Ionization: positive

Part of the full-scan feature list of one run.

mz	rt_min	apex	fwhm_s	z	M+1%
991.563	14.23	4.1e1	6	-	-
382.248	14.23	3.7e1	8	-	-
801.480	14.23	1.7e2	16	1	58
242.956	14.23	1.7e2	42	-	-
383.260	14.23	1.4e2	8	-	-
598.407	14.23	8.6e1	7	-	-
619.421	14.23	6.3e1	4	-	-
509.186	14.23	5.2e1	12	-	-
264.242	14.23	5.2e1	8	-	-
1053.391	14.23	4.8e1	17	-	-
681.406	14.23	3.8e1	8	-	-
817.484	14.24	1.1e2	25	1	54
433.265	14.24	5.6e1	28	-	-
605.115	14.25	1.1e2	53	-	-
707.467	14.25	7.5e1	30	-	-
381.247	14.25	5.3e1	7	-	-
169.026	14.25	4.9e1	18	-	-
488.229	14.25	4.6e1	12	-	-
663.412	14.25	3.9e1	8	-	-
315.198	14.25	3.7e1	13	-	-
779.546	14.26	1.7e2	31	-	-
571.474	14.26	1.4e2	79	-	-
955.453	14.26	1.0e2	33	-	-
182.960	14.26	7.3e1	5	-	-
879.521	14.26	6.1e1	10	-	-
245.227	14.26	5.8e1	11	-	-
299.203	14.26	3.7e1	5	-	-
399.314	14.27	4.2e1	7	-	-
391.280	14.27	3.6e1	6	-	-
586.226	14.27	3.6e1	8	-	-
383.255	14.28	1.2e2	6	-	-
184.984	14.28	5.2e1	4	-	-
495.336	14.28	3.9e1	4	-	-
596.482	14.28	3.8e1	4	-	-
898.535	14.29	1.6e2	30	1	39
732.569	14.29	5.6e1	4	-	-
477.223	14.29	3.8e1	11	-	-
607.114	14.29	7.5e1	18	-	-
229.140	14.29	4.3e1	4	-	-
143.961	14.30	8.4e1	9	-	-
